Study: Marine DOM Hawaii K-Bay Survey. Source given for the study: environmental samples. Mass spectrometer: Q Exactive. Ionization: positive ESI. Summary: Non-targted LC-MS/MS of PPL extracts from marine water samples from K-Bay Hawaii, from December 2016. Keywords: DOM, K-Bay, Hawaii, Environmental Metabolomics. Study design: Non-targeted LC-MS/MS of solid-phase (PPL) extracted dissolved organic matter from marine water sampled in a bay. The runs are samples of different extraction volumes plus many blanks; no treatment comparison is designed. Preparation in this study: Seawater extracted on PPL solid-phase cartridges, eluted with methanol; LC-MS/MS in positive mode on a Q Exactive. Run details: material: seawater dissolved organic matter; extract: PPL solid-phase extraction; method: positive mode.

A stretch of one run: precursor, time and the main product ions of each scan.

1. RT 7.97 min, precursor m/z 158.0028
| m/z | rel. int. |
|---|---|
| 125.0026 | 100 |
| 106.9920 | 46 |
| 97.0077 | 44 |
| 78.9973 | 10 |
| 102.0914 | 7 |
| 128.9507 | 5 |
| 146.9614 | 4 |
| 148.0185 | 3 |
| 135.9454 | 2 |
| 153.9560 | 2 |
| 130.0080 | 2 |
| 158.0031 | 2 |
| 90.9767 | 2 |
| 126.0060 | 2 |

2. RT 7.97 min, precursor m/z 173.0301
| m/z | rel. int. |
|---|---|
| 150.0142 | 100 |
| 122.0192 | 63 |
| 132.0036 | 20 |
| 99.0033 | 11 |
| 151.0180 | 4 |
| 173.0303 | 3 |
| 97.0076 | 2 |
| 104.0086 | 2 |
| 145.0354 | 1 |
| 123.0230 | 1 |
| 80.9929 | 1 |
| 100.1122 | 1 |
| 133.0073 | 1 |

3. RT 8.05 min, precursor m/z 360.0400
| m/z | rel. int. |
|---|---|
| 233.1387 | 100 |
| 94.0264 | 52 |
| 81.0187 | 42 |
| 108.0419 | 34 |
| 151.0972 | 33 |
| 136.0371 | 27 |
| 190.1204 | 21 |
| 234.1428 | 18 |
| 179.0916 | 15 |
| 205.1437 | 15 |
| 164.1050 | 11 |
| 204.1363 | 6 |
| 343.1895 | 6 |
| 166.0836 | 6 |

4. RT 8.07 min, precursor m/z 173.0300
| m/z | rel. int. |
|---|---|
| 150.0144 | 100 |
| 122.0193 | 67 |
| 132.0037 | 24 |
| 99.0033 | 12 |
| 151.0181 | 5 |
| 173.0305 | 3 |
| 97.0077 | 2 |
| 123.0229 | 2 |
| 104.0086 | 2 |
| 145.0352 | 1 |
| 80.9928 | 1 |
| 133.0072 | 1 |

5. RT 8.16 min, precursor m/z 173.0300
| m/z | rel. int. |
|---|---|
| 150.0143 | 100 |
| 122.0193 | 65 |
| 132.0037 | 21 |
| 99.0033 | 12 |
| 151.0180 | 4 |
| 173.0305 | 3 |
| 97.0076 | 2 |
| 104.0085 | 2 |
| 145.0355 | 2 |
| 123.0232 | 1 |
| 80.9927 | 1 |
| 100.1122 | 1 |
| 133.0071 | 1 |

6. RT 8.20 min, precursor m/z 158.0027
| m/z | rel. int. |
|---|---|
| 125.0026 | 100 |
| 106.9920 | 46 |
| 97.0077 | 41 |
| 78.9973 | 8 |
| 102.0914 | 6 |
| 128.9507 | 5 |
| 146.9614 | 3 |
| 148.0186 | 3 |
| 135.9454 | 3 |
| 153.9561 | 2 |
| 130.0080 | 2 |
| 158.0031 | 2 |
| 90.9767 | 2 |
| 126.0061 | 2 |

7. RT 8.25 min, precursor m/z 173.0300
| m/z | rel. int. |
|---|---|
| 150.0143 | 100 |
| 122.0193 | 64 |
| 132.0037 | 22 |
| 99.0034 | 12 |
| 151.0179 | 4 |
| 173.0301 | 3 |
| 97.0077 | 2 |
| 104.0086 | 2 |
| 145.0354 | 1 |
| 123.0228 | 1 |
| 80.9928 | 1 |

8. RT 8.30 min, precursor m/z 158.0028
| m/z | rel. int. |
|---|---|
| 125.0026 | 100 |
| 106.9920 | 46 |
| 97.0077 | 42 |
| 78.9973 | 9 |
| 128.9508 | 5 |
| 102.0914 | 4 |
| 146.9614 | 3 |
| 148.0186 | 3 |
| 135.9454 | 2 |
| 130.0080 | 2 |
| 90.9767 | 2 |
| 126.0061 | 2 |
| 153.9559 | 2 |
| 158.0031 | 2 |

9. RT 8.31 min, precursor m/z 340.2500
| m/z | rel. int. |
|---|---|
| 340.2465 | 100 |
| 309.1953 | 4 |
| 305.1739 | 4 |
| 80.9483 | 3 |
| 241.1591 | 3 |
| 308.2182 | 2 |
| 175.1128 | 2 |
| 172.7851 | 2 |
| 125.0965 | 2 |
| 95.0856 | 2 |
| 173.1324 | 2 |

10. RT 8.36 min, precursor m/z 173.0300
| m/z | rel. int. |
|---|---|
| 150.0143 | 100 |
| 122.0193 | 64 |
| 132.0036 | 22 |
| 99.0034 | 13 |
| 151.0181 | 4 |
| 173.0302 | 4 |
| 104.0086 | 2 |
| 97.0077 | 2 |
| 123.0231 | 2 |
| 145.0357 | 1 |
| 80.9926 | 1 |

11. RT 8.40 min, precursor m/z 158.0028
| m/z | rel. int. |
|---|---|
| 125.0026 | 100 |
| 106.9920 | 43 |
| 97.0077 | 42 |
| 78.9973 | 9 |
| 128.9507 | 5 |
| 146.9614 | 3 |
| 148.0186 | 3 |
| 102.0914 | 3 |
| 135.9453 | 2 |
| 130.0080 | 2 |
| 90.9768 | 2 |
| 153.9558 | 2 |
| 158.0030 | 2 |
| 126.0060 | 1 |

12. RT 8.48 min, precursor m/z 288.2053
| m/z | rel. int. |
|---|---|
| 247.1781 | 100 |
| 90.9768 | 41 |
| 248.1815 | 19 |
| 220.9348 | 15 |
| 124.0870 | 6 |
| 166.0978 | 5 |
| 265.1889 | 3 |
| 288.2022 | 2 |
| 165.1138 | 2 |
| 237.9081 | 1 |
| 271.1690 | 1 |
| 135.0800 | 1 |

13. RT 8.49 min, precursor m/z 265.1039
| m/z | rel. int. |
|---|---|
| 225.1964 | 100 |
| 100.1121 | 16 |
| 265.1045 | 14 |
| 179.1430 | 13 |
| 101.0598 | 11 |
| 234.1492 | 4 |
| 87.0441 | 3 |
| 83.0856 | 2 |
| 143.1175 | 2 |
| 180.1466 | 1 |
| 196.9607 | 1 |
| 109.0650 | 1 |

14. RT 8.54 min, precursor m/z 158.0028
| m/z | rel. int. |
|---|---|
| 125.0026 | 100 |
| 106.9920 | 44 |
| 97.0077 | 41 |
| 78.9973 | 9 |
| 128.9508 | 5 |
| 148.0186 | 3 |
| 146.9615 | 3 |
| 102.0915 | 2 |
| 135.9455 | 2 |
| 130.0081 | 2 |
| 126.0061 | 2 |
| 90.9768 | 2 |
| 158.0031 | 2 |
| 153.9561 | 2 |

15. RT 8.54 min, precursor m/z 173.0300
| m/z | rel. int. |
|---|---|
| 150.0143 | 100 |
| 122.0193 | 62 |
| 132.0036 | 22 |
| 99.0033 | 11 |
| 151.0183 | 4 |
| 173.0303 | 3 |
| 97.0078 | 3 |
| 104.0084 | 2 |
| 145.0352 | 2 |
| 123.0232 | 1 |
| 80.9927 | 1 |
| 133.0071 | 1 |

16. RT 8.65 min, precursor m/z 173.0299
| m/z | rel. int. |
|---|---|
| 150.0143 | 100 |
| 122.0193 | 62 |
| 132.0036 | 20 |
| 99.0033 | 12 |
| 151.0182 | 5 |
| 173.0300 | 3 |
| 97.0077 | 2 |
| 104.0087 | 2 |
| 123.0228 | 2 |
| 145.0351 | 2 |
| 80.9927 | 1 |

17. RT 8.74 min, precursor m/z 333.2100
| m/z | rel. int. |
|---|---|
| 315.1599 | 100 |
| 315.1943 | 91 |
| 107.0851 | 86 |
| 297.1846 | 79 |
| 173.1331 | 77 |
| 81.0700 | 76 |
| 231.1358 | 74 |
| 109.0644 | 71 |
| 271.1701 | 71 |
| 317.1756 | 70 |
| 119.0860 | 69 |
| 287.2014 | 69 |
| 209.1320 | 67 |
| 147.1170 | 66 |

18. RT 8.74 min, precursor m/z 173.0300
| m/z | rel. int. |
|---|---|
| 150.0143 | 100 |
| 122.0193 | 61 |
| 132.0036 | 22 |
| 99.0033 | 11 |
| 151.0181 | 4 |
| 173.0301 | 3 |
| 97.0078 | 2 |
| 123.0230 | 2 |
| 104.0085 | 2 |
| 145.0355 | 1 |
| 80.9928 | 1 |

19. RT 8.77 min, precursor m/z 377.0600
| m/z | rel. int. |
|---|---|
| 249.1463 | 100 |
| 377.0612 | 42 |
| 109.1014 | 18 |
| 250.1503 | 16 |
| 337.1786 | 10 |
| 127.1117 | 9 |
| 123.0804 | 6 |
| 308.9131 | 4 |
| 299.1640 | 4 |
| 359.1855 | 4 |
| 151.1121 | 4 |
| 133.1007 | 3 |
| 95.0856 | 3 |
| 209.1546 | 3 |

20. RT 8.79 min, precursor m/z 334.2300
| m/z | rel. int. |
|---|---|
| 257.1528 | 100 |
| 107.0856 | 96 |
| 145.1014 | 88 |
| 299.1642 | 84 |
| 271.2046 | 79 |
| 299.1967 | 70 |
| 271.1692 | 69 |
| 173.1320 | 65 |
| 95.0856 | 65 |
| 173.0956 | 60 |
| 289.1770 | 58 |
| 225.1631 | 58 |
| 201.1270 | 57 |
| 121.1012 | 51 |

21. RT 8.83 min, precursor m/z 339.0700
| m/z | rel. int. |
|---|---|
| 149.0236 | 100 |
| 177.0547 | 30 |
| 257.0599 | 11 |
| 239.0493 | 10 |
| 150.0268 | 9 |
| 339.0668 | 8 |
| 178.0577 | 5 |
| 211.0188 | 4 |
| 283.0398 | 4 |
| 264.9931 | 3 |
| 324.1511 | 3 |
| 229.0293 | 1 |

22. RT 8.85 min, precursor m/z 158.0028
| m/z | rel. int. |
|---|---|
| 125.0026 | 100 |
| 106.9920 | 43 |
| 97.0077 | 43 |
| 78.9973 | 10 |
| 128.9507 | 5 |
| 148.0185 | 3 |
| 146.9613 | 3 |
| 135.9454 | 2 |
| 90.9767 | 2 |
| 130.0083 | 2 |
| 102.0914 | 2 |
| 153.9560 | 2 |
| 158.0031 | 2 |
| 126.0060 | 2 |

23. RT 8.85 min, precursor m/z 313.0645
| m/z | rel. int. |
|---|---|
| 149.0235 | 100 |
| 177.0547 | 39 |
| 257.0038 | 36 |
| 150.0265 | 12 |
| 313.0663 | 8 |
| 257.0396 | 8 |
| 187.0349 | 8 |
| 178.0582 | 6 |
| 258.0081 | 5 |
| 245.0790 | 5 |
| 213.0503 | 5 |
| 105.0337 | 2 |
| 238.9937 | 2 |
| 91.0537 | 2 |

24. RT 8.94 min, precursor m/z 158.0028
| m/z | rel. int. |
|---|---|
| 125.0026 | 100 |
| 106.9920 | 44 |
| 97.0077 | 43 |
| 78.9973 | 9 |
| 128.9507 | 5 |
| 130.0089 | 4 |
| 146.9613 | 3 |
| 148.0186 | 3 |
| 90.9768 | 2 |
| 135.9454 | 2 |
| 102.0913 | 2 |
| 158.0031 | 2 |
| 153.9561 | 2 |
| 126.0060 | 2 |

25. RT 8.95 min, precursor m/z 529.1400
| m/z | rel. int. |
|---|---|
| 307.0484 | 100 |
| 325.0593 | 59 |
| 269.0331 | 53 |
| 251.0228 | 35 |
| 225.0438 | 34 |
| 308.0520 | 18 |
| 243.0536 | 13 |
| 326.0627 | 12 |
| 84.9598 | 8 |
| 270.0373 | 6 |
| 207.0331 | 6 |
| 252.0269 | 5 |
| 348.0757 | 5 |
| 226.0465 | 4 |

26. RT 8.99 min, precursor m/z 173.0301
| m/z | rel. int. |
|---|---|
| 150.0143 | 100 |
| 122.0193 | 62 |
| 132.0036 | 22 |
| 99.0033 | 11 |
| 151.0179 | 5 |
| 173.0303 | 3 |
| 97.0077 | 2 |
| 104.0085 | 2 |
| 123.0230 | 2 |
| 145.0351 | 1 |
| 80.9930 | 1 |
| 100.1122 | 1 |

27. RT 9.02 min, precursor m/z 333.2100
| m/z | rel. int. |
|---|---|
| 121.1014 | 100 |
| 81.0702 | 92 |
| 119.0856 | 87 |
| 95.0856 | 84 |
| 315.1947 | 77 |
| 107.0855 | 73 |
| 135.1166 | 65 |
| 93.0699 | 60 |
| 109.1008 | 59 |
| 145.1014 | 57 |
| 159.1162 | 54 |
| 133.1017 | 52 |
| 185.1324 | 51 |
| 157.0697 | 49 |

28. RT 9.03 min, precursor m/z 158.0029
| m/z | rel. int. |
|---|---|
| 125.0026 | 100 |
| 106.9920 | 44 |
| 97.0077 | 44 |
| 78.9973 | 9 |
| 128.9508 | 4 |
| 148.0186 | 4 |
| 146.9614 | 3 |
| 90.9767 | 3 |
| 102.0914 | 2 |
| 130.0080 | 2 |
| 135.9452 | 2 |
| 153.9560 | 2 |
| 126.0060 | 2 |
| 158.0031 | 2 |

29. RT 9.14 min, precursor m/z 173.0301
| m/z | rel. int. |
|---|---|
| 150.0143 | 100 |
| 122.0193 | 63 |
| 132.0036 | 21 |
| 99.0033 | 11 |
| 151.0180 | 5 |
| 173.0299 | 3 |
| 104.0085 | 2 |
| 145.0356 | 2 |
| 97.0079 | 2 |
| 123.0228 | 2 |
| 80.9926 | 1 |

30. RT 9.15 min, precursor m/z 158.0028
| m/z | rel. int. |
|---|---|
| 125.0026 | 100 |
| 97.0077 | 43 |
| 106.9920 | 43 |
| 78.9972 | 9 |
| 128.9507 | 5 |
| 148.0185 | 3 |
| 90.9767 | 3 |
| 146.9613 | 3 |
| 102.0915 | 3 |
| 130.0079 | 2 |
| 135.9453 | 2 |
| 158.0030 | 2 |
| 126.0061 | 2 |
| 153.9560 | 2 |

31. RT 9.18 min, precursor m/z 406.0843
| m/z | rel. int. |
|---|---|
| 278.1724 | 100 |
| 246.1473 | 24 |
| 279.1754 | 18 |
| 247.1507 | 7 |
| 248.1627 | 3 |
| 371.1838 | 3 |
| 264.1560 | 2 |
| 249.1441 | 2 |
| 105.0700 | 2 |
| 347.8100 | 2 |
| 397.9916 | 2 |
| 145.1012 | 2 |
| 107.0855 | 2 |
| 79.0541 | 2 |

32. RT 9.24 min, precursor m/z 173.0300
| m/z | rel. int. |
|---|---|
| 150.0143 | 100 |
| 122.0193 | 65 |
| 132.0036 | 22 |
| 99.0033 | 11 |
| 151.0180 | 5 |
| 173.0302 | 4 |
| 97.0077 | 2 |
| 145.0351 | 2 |
| 123.0229 | 2 |
| 104.0085 | 2 |
| 80.9929 | 1 |
| 100.1119 | 1 |
| 133.0071 | 1 |

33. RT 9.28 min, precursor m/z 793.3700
| m/z | rel. int. |
|---|---|
| 793.3702 | 100 |
| 665.4545 | 26 |
| 326.0157 | 7 |
| 500.3189 | 7 |
| 337.6890 | 7 |
| 390.0533 | 6 |
| 580.1045 | 6 |
| 457.7148 | 6 |
| 170.8391 | 6 |

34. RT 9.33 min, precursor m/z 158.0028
| m/z | rel. int. |
|---|---|
| 125.0026 | 100 |
| 106.9920 | 44 |
| 97.0077 | 42 |
| 78.9973 | 9 |
| 90.9768 | 5 |
| 128.9508 | 4 |
| 102.0914 | 4 |
| 148.0185 | 4 |
| 146.9614 | 3 |
| 130.0080 | 2 |
| 158.0030 | 2 |
| 120.0238 | 2 |
| 126.0059 | 2 |
| 135.9455 | 2 |

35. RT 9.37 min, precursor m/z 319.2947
| m/z | rel. int. |
|---|---|
| 242.2115 | 100 |
| 243.2147 | 21 |
| 210.1853 | 16 |
| 255.2429 | 8 |
| 95.0855 | 4 |
| 175.1480 | 4 |
| 225.1852 | 4 |
| 109.1012 | 3 |
| 211.1889 | 3 |
| 81.0700 | 2 |
| 256.2471 | 2 |
| 113.0599 | 2 |
| 83.0856 | 2 |
| 93.0701 | 2 |

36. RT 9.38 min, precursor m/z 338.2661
| m/z | rel. int. |
|---|---|
| 338.2656 | 100 |
| 270.9211 | 2 |
| 109.1012 | 2 |
| 303.1931 | 1 |
| 296.1499 | 1 |
| 324.1481 | 1 |
| 113.0593 | 1 |
| 197.8594 | 1 |
| 91.9271 | 1 |

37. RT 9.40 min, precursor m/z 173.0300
| m/z | rel. int. |
|---|---|
| 150.0143 | 100 |
| 122.0193 | 65 |
| 132.0036 | 21 |
| 99.0033 | 12 |
| 151.0182 | 4 |
| 173.0302 | 4 |
| 97.0076 | 2 |
| 104.0087 | 2 |
| 145.0354 | 2 |
| 80.9929 | 2 |
| 123.0227 | 1 |
| 133.0069 | 1 |
| 100.1123 | 1 |

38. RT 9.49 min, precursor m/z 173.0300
| m/z | rel. int. |
|---|---|
| 150.0143 | 100 |
| 122.0193 | 65 |
| 132.0036 | 21 |
| 99.0034 | 11 |
| 151.0179 | 4 |
| 173.0304 | 4 |
| 97.0076 | 3 |
| 104.0089 | 2 |
| 145.0355 | 2 |
| 123.0229 | 2 |
| 100.1120 | 1 |
| 80.9928 | 1 |

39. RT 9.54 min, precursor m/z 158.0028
| m/z | rel. int. |
|---|---|
| 125.0026 | 100 |
| 106.9920 | 45 |
| 97.0077 | 45 |
| 90.9768 | 10 |
| 78.9973 | 10 |
| 102.0915 | 8 |
| 148.0186 | 4 |
| 128.9509 | 4 |
| 130.0077 | 3 |
| 146.9617 | 3 |
| 117.9597 | 2 |
| 120.0238 | 2 |
| 158.0031 | 2 |
| 126.0062 | 2 |

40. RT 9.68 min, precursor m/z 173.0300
| m/z | rel. int. |
|---|---|
| 150.0143 | 100 |
| 122.0193 | 60 |
| 132.0036 | 21 |
| 99.0033 | 10 |
| 173.0303 | 4 |
| 151.0181 | 3 |
| 104.0085 | 2 |
| 145.0357 | 2 |
| 97.0076 | 2 |
| 100.1118 | 1 |
| 123.0226 | 1 |
| 133.0070 | 1 |

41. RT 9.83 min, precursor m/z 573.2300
| m/z | rel. int. |
|---|---|
| 573.2308 | 100 |
| 270.9846 | 10 |
| 408.7231 | 2 |
| 384.4057 | 2 |
| 570.3925 | 2 |
| 193.8620 | 2 |
| 113.0810 | 1 |
| 236.1593 | 1 |
| 224.0036 | 1 |
| 129.9249 | 1 |

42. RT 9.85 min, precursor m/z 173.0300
| m/z | rel. int. |
|---|---|
| 150.0142 | 100 |
| 122.0192 | 63 |
| 132.0036 | 20 |
| 99.0033 | 12 |
| 151.0178 | 4 |
| 173.0301 | 4 |
| 97.0077 | 2 |
| 145.0353 | 2 |
| 104.0087 | 2 |
| 100.1121 | 2 |
| 123.0227 | 2 |
| 80.9929 | 2 |
| 118.0683 | 1 |

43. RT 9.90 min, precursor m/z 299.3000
| m/z | rel. int. |
|---|---|
| 282.2787 | 100 |
| 283.2819 | 29 |
| 100.0757 | 12 |
| 253.1947 | 5 |
| 258.2784 | 4 |
| 109.1013 | 3 |
| 95.0856 | 3 |
| 81.0698 | 3 |
| 99.0917 | 3 |
| 97.1011 | 3 |
| 119.0855 | 2 |
| 133.1013 | 2 |
| 281.1890 | 2 |
| 211.1120 | 2 |

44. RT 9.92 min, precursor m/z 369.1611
| m/z | rel. int. |
|---|---|
| 369.1606 | 100 |
| 196.0757 | 56 |
| 124.0869 | 48 |
| 197.0788 | 11 |
| 334.2355 | 10 |
| 296.3307 | 6 |
| 324.3244 | 5 |
| 329.1707 | 3 |
| 248.1078 | 3 |
| 184.0762 | 3 |
| 250.1223 | 3 |
| 109.1013 | 3 |
| 112.1119 | 3 |
| 168.0808 | 3 |

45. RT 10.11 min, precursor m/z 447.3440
| m/z | rel. int. |
|---|---|
| 311.1253 | 100 |
| 142.9391 | 29 |
| 90.9766 | 29 |
| 312.1296 | 28 |
| 158.9639 | 20 |
| 243.9408 | 14 |
| 107.9664 | 9 |
| 226.9513 | 8 |
| 311.1593 | 7 |
| 432.0897 | 6 |
| 242.8483 | 5 |
| 184.8893 | 5 |
| 105.0697 | 4 |
| 372.3159 | 4 |

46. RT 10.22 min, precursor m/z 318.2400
| m/z | rel. int. |
|---|---|
| 318.2405 | 100 |
| 301.2151 | 1 |
| 107.0856 | 1 |
| 121.1013 | 1 |
| 171.1171 | 1 |
| 119.0856 | 1 |
| 81.0702 | 1 |
| 109.1010 | 1 |
| 147.1165 | 1 |
| 95.0855 | 1 |
| 133.1013 | 1 |
| 199.1482 | 1 |
| 283.2051 | 1 |
| 123.1166 | 1 |

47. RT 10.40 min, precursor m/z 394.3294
| m/z | rel. int. |
|---|---|
| 304.2616 | 100 |
| 90.9766 | 71 |
| 119.0859 | 62 |
| 109.1011 | 60 |
| 121.1013 | 55 |
| 363.2160 | 54 |
| 297.0158 | 51 |
| 313.7402 | 48 |
| 111.0440 | 46 |
| 81.0704 | 45 |

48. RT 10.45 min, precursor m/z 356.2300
| m/z | rel. int. |
|---|---|
| 320.2556 | 100 |
| 321.2589 | 30 |
| 227.1277 | 15 |
| 121.0648 | 9 |
| 356.2325 | 8 |
| 165.0909 | 6 |
| 338.3405 | 4 |
| 89.0597 | 4 |
| 228.1311 | 2 |
| 133.0861 | 2 |
| 203.0466 | 2 |
| 325.3310 | 2 |
| 315.1942 | 2 |
| 339.3461 | 1 |

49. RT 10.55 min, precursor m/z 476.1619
| m/z | rel. int. |
|---|---|
| 476.1631 | 100 |
| 318.2401 | 91 |
| 250.1411 | 51 |
| 348.2509 | 46 |
| 319.2438 | 29 |
| 192.0995 | 29 |
| 334.2348 | 23 |
| 349.2546 | 12 |
| 251.1457 | 10 |
| 310.3102 | 8 |
| 150.0888 | 8 |
| 349.2014 | 7 |
| 335.2387 | 5 |
| 193.1026 | 4 |

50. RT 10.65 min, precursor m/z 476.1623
| m/z | rel. int. |
|---|---|
| 476.1633 | 100 |
| 318.2400 | 79 |
| 445.2924 | 39 |
| 348.2508 | 35 |
| 334.2353 | 26 |
| 319.2431 | 21 |
| 264.1563 | 14 |
| 221.1539 | 12 |
| 349.2570 | 11 |
| 208.1302 | 11 |
| 164.1044 | 10 |
| 335.2383 | 8 |
| 207.1356 | 8 |
| 94.0265 | 7 |

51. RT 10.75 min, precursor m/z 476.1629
| m/z | rel. int. |
|---|---|
| 318.2402 | 100 |
| 476.1634 | 97 |
| 348.2511 | 56 |
| 236.1258 | 55 |
| 178.0839 | 34 |
| 319.2438 | 27 |
| 334.2351 | 26 |
| 349.2548 | 17 |
| 237.1289 | 9 |
| 136.0734 | 7 |
| 335.2380 | 7 |
| 193.1073 | 5 |
| 206.1149 | 4 |
| 222.1099 | 3 |

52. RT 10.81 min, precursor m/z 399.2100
| m/z | rel. int. |
|---|---|
| 399.2152 | 100 |
| 159.0088 | 86 |
| 199.0729 | 84 |
| 313.1801 | 61 |
| 311.2940 | 35 |
| 101.0962 | 32 |
| 299.1610 | 31 |
| 83.0857 | 23 |
| 358.1509 | 19 |
| 98.9842 | 17 |
| 315.1557 | 16 |
| 143.0106 | 14 |
| 314.1839 | 13 |
| 359.1460 | 9 |

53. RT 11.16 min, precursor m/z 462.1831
| m/z | rel. int. |
|---|---|
| 334.2713 | 100 |
| 320.2557 | 79 |
| 335.2744 | 32 |
| 321.2589 | 24 |
| 312.2889 | 22 |
| 280.2630 | 17 |
| 90.9767 | 11 |
| 313.2925 | 7 |
| 158.9640 | 7 |
| 83.0857 | 6 |
| 281.2667 | 5 |
| 95.0856 | 4 |
| 81.0701 | 4 |
| 97.1011 | 4 |

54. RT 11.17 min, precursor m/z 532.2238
| m/z | rel. int. |
|---|---|
| 532.2264 | 100 |
| 374.3035 | 67 |
| 404.3133 | 29 |
| 390.2965 | 24 |
| 375.3058 | 22 |
| 292.1880 | 19 |
| 234.1457 | 12 |
| 90.9768 | 12 |
| 405.3178 | 12 |
| 226.9515 | 11 |
| 107.9669 | 10 |
| 158.9640 | 8 |
| 264.1934 | 8 |
| 221.1517 | 7 |

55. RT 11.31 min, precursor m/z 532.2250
| m/z | rel. int. |
|---|---|
| 532.2255 | 100 |
| 374.3031 | 72 |
| 306.2035 | 38 |
| 404.3134 | 35 |
| 375.3065 | 24 |
| 248.1622 | 23 |
| 390.2985 | 20 |
| 405.3163 | 11 |
| 206.1515 | 11 |
| 307.2072 | 10 |
| 107.9669 | 9 |
| 158.9639 | 7 |
| 90.9766 | 7 |
| 391.3020 | 7 |

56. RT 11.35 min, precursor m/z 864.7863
| m/z | rel. int. |
|---|---|
| 864.7889 | 100 |
| 527.4541 | 48 |
| 528.4579 | 17 |
| 371.1636 | 7 |
| 372.1677 | 5 |
| 440.1536 | 1 |
| 439.1511 | 1 |
| 528.5294 | 1 |
| 226.9509 | 1 |
| 231.9475 | 1 |
| 507.1356 | 1 |
| 781.0897 | 1 |
| 583.6122 | 1 |
| 345.2522 | 1 |

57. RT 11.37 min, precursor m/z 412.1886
| m/z | rel. int. |
|---|---|
| 371.1628 | 100 |
| 372.1661 | 30 |
| 412.1855 | 1 |

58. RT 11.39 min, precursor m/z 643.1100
| m/z | rel. int. |
|---|---|
| 371.1628 | 100 |
| 439.1504 | 30 |
| 372.1661 | 27 |
| 90.9767 | 10 |
| 440.1531 | 9 |
| 87.0441 | 5 |
| 158.9639 | 5 |
| 226.9517 | 4 |
| 507.1349 | 4 |
| 89.0598 | 4 |
| 575.2833 | 3 |
| 133.0858 | 1 |
| 101.0598 | 1 |
| 117.0906 | 1 |

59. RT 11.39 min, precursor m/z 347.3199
| m/z | rel. int. |
|---|---|
| 89.0598 | 100 |
| 151.0965 | 47 |
| 133.0863 | 21 |
| 161.0412 | 18 |
| 175.0579 | 17 |
| 295.9415 | 13 |
| 319.9961 | 12 |

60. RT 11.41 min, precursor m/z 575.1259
| m/z | rel. int. |
|---|---|
| 371.1628 | 100 |
| 372.1661 | 27 |
| 439.1502 | 26 |
| 440.1530 | 7 |
| 90.9768 | 3 |
| 455.3350 | 2 |
| 307.2619 | 2 |
| 218.9201 | 2 |
| 158.9639 | 2 |
| 507.1324 | 2 |

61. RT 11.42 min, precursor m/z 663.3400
| m/z | rel. int. |
|---|---|
| 663.3368 | 100 |
| 543.3873 | 12 |
| 87.0442 | 8 |
| 495.2657 | 6 |
| 544.3889 | 5 |
| 439.2029 | 4 |
| 551.3263 | 4 |
| 239.0876 | 2 |
| 327.0789 | 2 |
| 496.2702 | 2 |
| 383.1399 | 1 |
| 552.3309 | 1 |
| 607.3917 | 1 |
| 129.9880 | 1 |

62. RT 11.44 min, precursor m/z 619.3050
| m/z | rel. int. |
|---|---|
| 619.3067 | 100 |
| 499.3605 | 15 |
| 500.3620 | 4 |
| 137.0051 | 2 |
| 495.7048 | 2 |
| 371.1608 | 2 |
| 91.9267 | 2 |
| 194.0371 | 2 |
| 496.8688 | 2 |
| 200.2295 | 1 |

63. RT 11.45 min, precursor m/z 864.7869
| m/z | rel. int. |
|---|---|
| 864.7893 | 100 |
| 527.4545 | 44 |
| 528.4575 | 16 |
| 371.1641 | 2 |
| 91.9281 | 1 |

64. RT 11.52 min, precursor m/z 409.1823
| m/z | rel. int. |
|---|---|
| 172.1155 | 100 |
| 116.0529 | 75 |
| 204.0876 | 21 |
| 173.1189 | 12 |
| 117.0566 | 4 |
| 89.0421 | 4 |
| 205.0908 | 3 |
| 128.1432 | 2 |
| 130.0685 | 2 |
| 86.0965 | 1 |
| 118.0685 | 1 |

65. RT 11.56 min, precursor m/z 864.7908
| m/z | rel. int. |
|---|---|
| 864.7893 | 100 |
| 527.4547 | 47 |
| 528.4584 | 17 |
| 371.1653 | 2 |
| 372.1680 | 2 |
| 90.9768 | 1 |
| 690.7097 | 1 |
| 657.4745 | 1 |
| 172.7854 | 1 |

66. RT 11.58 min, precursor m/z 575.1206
| m/z | rel. int. |
|---|---|
| 371.1630 | 100 |
| 372.1665 | 27 |
| 439.1507 | 23 |
| 440.1548 | 7 |
| 90.9766 | 3 |
| 82.9453 | 2 |
| 107.9670 | 1 |
| 218.9200 | 1 |
| 158.9639 | 1 |
| 226.9520 | 1 |

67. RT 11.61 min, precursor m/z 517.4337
| m/z | rel. int. |
|---|---|
| 517.4365 | 100 |
| 90.9767 | 17 |
| 158.9643 | 12 |
| 485.4102 | 8 |
| 226.9516 | 4 |
| 129.9873 | 3 |
| 486.4150 | 3 |
| 107.9672 | 3 |
| 377.1191 | 3 |
| 381.6728 | 2 |
| 167.8846 | 2 |
| 208.9992 | 2 |

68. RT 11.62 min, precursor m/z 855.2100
| m/z | rel. int. |
|---|---|
| 226.9518 | 100 |
| 855.2056 | 60 |
| 158.9645 | 41 |
| 90.9766 | 26 |
| 243.9418 | 24 |
| 447.9041 | 20 |
| 362.9269 | 14 |
| 107.9667 | 11 |
| 379.9184 | 11 |
| 91.0577 | 10 |
| 311.9286 | 6 |
| 430.9163 | 5 |
| 294.9388 | 4 |
| 299.0605 | 4 |

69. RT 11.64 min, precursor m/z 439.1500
| m/z | rel. int. |
|---|---|
| 371.1630 | 100 |
| 87.0441 | 34 |
| 372.1664 | 33 |
| 399.1990 | 19 |
| 82.9449 | 10 |
| 90.9767 | 8 |
| 107.9670 | 6 |
| 218.9204 | 5 |
| 357.1474 | 5 |
| 158.9647 | 3 |
| 226.9525 | 2 |
| 203.1285 | 2 |
| 244.1479 | 1 |
| 358.1516 | 1 |

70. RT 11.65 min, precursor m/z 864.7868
| m/z | rel. int. |
|---|---|
| 864.7891 | 100 |
| 527.4545 | 43 |
| 528.4579 | 17 |
| 158.9649 | 1 |
| 343.7477 | 1 |
| 597.3821 | 1 |

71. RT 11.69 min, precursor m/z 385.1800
| m/z | rel. int. |
|---|---|
| 385.1803 | 100 |
| 324.3265 | 57 |
| 107.9668 | 26 |
| 90.9768 | 12 |
| 325.3274 | 10 |
| 181.9493 | 9 |
| 368.3921 | 8 |
| 87.9769 | 8 |
| 91.9272 | 8 |
| 359.7517 | 6 |
| 254.2372 | 6 |
| 291.9719 | 6 |

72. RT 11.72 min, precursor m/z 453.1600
| m/z | rel. int. |
|---|---|
| 385.1784 | 100 |
| 386.1817 | 30 |
| 371.1625 | 18 |
| 80.9481 | 8 |
| 90.9767 | 8 |
| 413.2656 | 8 |
| 413.2092 | 7 |
| 372.1651 | 5 |
| 181.9491 | 2 |
| 158.9641 | 1 |
| 216.9237 | 1 |

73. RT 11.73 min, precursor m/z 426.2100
| m/z | rel. int. |
|---|---|
| 385.1785 | 100 |
| 386.1816 | 29 |
| 426.2097 | 2 |
| 90.9767 | 1 |

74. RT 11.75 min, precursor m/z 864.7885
| m/z | rel. int. |
|---|---|
| 864.7889 | 100 |
| 527.4544 | 50 |
| 528.4581 | 16 |
| 737.4789 | 1 |
| 580.6571 | 1 |
| 226.9517 | 1 |
| 130.8300 | 1 |
| 90.0301 | 1 |

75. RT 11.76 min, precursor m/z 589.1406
| m/z | rel. int. |
|---|---|
| 385.1785 | 100 |
| 386.1817 | 29 |
| 453.1661 | 21 |
| 454.1682 | 7 |
| 90.9767 | 3 |
| 226.9522 | 1 |

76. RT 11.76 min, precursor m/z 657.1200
| m/z | rel. int. |
|---|---|
| 385.1784 | 100 |
| 453.1657 | 34 |
| 386.1820 | 27 |
| 90.9766 | 11 |
| 454.1703 | 10 |
| 226.9518 | 7 |
| 158.9641 | 6 |
| 521.1536 | 3 |
| 89.0596 | 2 |
| 216.9227 | 2 |

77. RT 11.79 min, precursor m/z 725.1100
| m/z | rel. int. |
|---|---|
| 385.1786 | 100 |
| 453.1659 | 32 |
| 386.1820 | 27 |
| 521.1542 | 13 |
| 685.4384 | 11 |
| 87.0441 | 9 |
| 454.1668 | 9 |
| 90.9768 | 7 |
| 226.9524 | 7 |
| 158.9640 | 6 |
| 522.1556 | 3 |
| 216.9228 | 3 |
| 545.0527 | 1 |

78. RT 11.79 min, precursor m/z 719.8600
| m/z | rel. int. |
|---|---|
| 226.9517 | 100 |
| 158.9641 | 60 |
| 90.9767 | 56 |
| 243.9415 | 35 |
| 107.9667 | 22 |
| 87.0442 | 13 |
| 362.9268 | 12 |
| 379.9173 | 12 |
| 175.9543 | 5 |
| 311.9292 | 4 |
| 226.9732 | 4 |
| 447.9058 | 3 |
| 691.5239 | 3 |
| 491.7106 | 2 |

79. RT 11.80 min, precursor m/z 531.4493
| m/z | rel. int. |
|---|---|
| 531.4491 | 100 |
| 90.9767 | 15 |
| 226.9517 | 12 |
| 158.9642 | 11 |
| 499.4230 | 7 |
| 107.9667 | 4 |
| 500.4259 | 3 |
| 243.9413 | 2 |
| 250.1777 | 2 |

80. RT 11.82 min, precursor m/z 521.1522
| m/z | rel. int. |
|---|---|
| 385.1786 | 100 |
| 386.1816 | 29 |
| 453.1663 | 7 |
| 90.9768 | 5 |
| 87.0441 | 4 |
| 454.1693 | 3 |
| 270.3154 | 2 |
| 158.9642 | 2 |
| 80.9481 | 2 |

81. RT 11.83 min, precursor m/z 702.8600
| m/z | rel. int. |
|---|---|
| 226.9516 | 100 |
| 158.9641 | 51 |
| 90.9767 | 38 |
| 362.9263 | 20 |
| 613.5633 | 6 |
| 294.9387 | 6 |
| 430.9131 | 5 |
| 227.9554 | 4 |
| 87.0442 | 4 |
| 669.4263 | 4 |
| 673.2924 | 2 |
| 669.9302 | 1 |
| 89.0598 | 1 |

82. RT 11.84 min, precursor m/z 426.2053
| m/z | rel. int. |
|---|---|
| 385.1785 | 100 |
| 386.1817 | 33 |
| 90.9767 | 1 |

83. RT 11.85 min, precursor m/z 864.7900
| m/z | rel. int. |
|---|---|
| 864.7891 | 100 |
| 527.4545 | 50 |
| 528.4566 | 15 |
| 158.9643 | 1 |
| 226.9518 | 1 |
| 569.6256 | 1 |
| 774.1979 | 1 |

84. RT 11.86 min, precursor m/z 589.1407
| m/z | rel. int. |
|---|---|
| 385.1786 | 100 |
| 386.1818 | 30 |
| 453.1662 | 24 |
| 454.1664 | 6 |
| 90.9768 | 5 |
| 158.9639 | 3 |
| 226.9524 | 2 |
| 216.9235 | 1 |
| 80.9482 | 1 |
| 453.2288 | 1 |
| 521.1515 | 1 |

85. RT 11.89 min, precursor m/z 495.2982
| m/z | rel. int. |
|---|---|
| 495.2956 | 100 |
| 386.1802 | 25 |
| 89.0599 | 16 |
| 133.0855 | 6 |
| 387.1796 | 5 |
| 90.9765 | 5 |
| 481.3540 | 4 |
| 413.2047 | 4 |
| 413.3222 | 4 |
| 427.3161 | 4 |
| 427.2232 | 4 |
| 107.9672 | 4 |
| 385.1774 | 3 |
| 367.4275 | 3 |

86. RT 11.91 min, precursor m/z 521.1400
| m/z | rel. int. |
|---|---|
| 385.1785 | 100 |
| 301.0587 | 66 |
| 299.0609 | 53 |
| 167.0555 | 36 |
| 300.0615 | 35 |
| 481.2842 | 35 |
| 386.1819 | 31 |
| 91.0574 | 27 |
| 346.9736 | 16 |
| 302.0590 | 15 |
| 149.0448 | 11 |
| 169.0522 | 10 |
| 417.0337 | 10 |
| 168.0555 | 9 |

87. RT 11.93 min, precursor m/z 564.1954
| m/z | rel. int. |
|---|---|
| 310.3097 | 100 |
| 282.2787 | 95 |
| 281.2950 | 30 |
| 309.3269 | 23 |
| 327.3382 | 23 |
| 299.3035 | 18 |
| 209.1176 | 17 |
| 237.1120 | 15 |
| 210.1201 | 15 |
| 238.1151 | 5 |
| 153.0544 | 3 |
| 107.9669 | 3 |
| 158.9639 | 3 |
| 90.9763 | 3 |

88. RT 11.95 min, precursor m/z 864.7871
| m/z | rel. int. |
|---|---|
| 864.7889 | 100 |
| 527.4546 | 46 |
| 528.4574 | 17 |
| 226.9523 | 1 |
| 83.0456 | 1 |
| 639.1702 | 1 |
| 90.9769 | 1 |
| 531.4799 | 1 |
| 448.2118 | 1 |

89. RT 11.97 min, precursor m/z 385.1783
| m/z | rel. int. |
|---|---|
| 385.1789 | 100 |
| 324.3255 | 3 |
| 344.1365 | 3 |
| 107.9667 | 2 |
| 90.9769 | 2 |
| 181.9493 | 2 |
| 291.1047 | 2 |
| 178.8788 | 1 |
| 97.1011 | 1 |

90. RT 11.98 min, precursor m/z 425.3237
| m/z | rel. int. |
|---|---|
| 385.1786 | 100 |
| 425.3232 | 29 |
| 357.1478 | 2 |
| 343.1323 | 1 |

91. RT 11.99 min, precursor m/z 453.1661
| m/z | rel. int. |
|---|---|
| 385.1786 | 100 |
| 386.1815 | 29 |
| 371.1632 | 18 |
| 413.2090 | 10 |
| 413.2669 | 9 |
| 90.9765 | 6 |
| 372.1676 | 5 |
| 80.9482 | 2 |
| 181.9494 | 1 |
| 216.9238 | 1 |
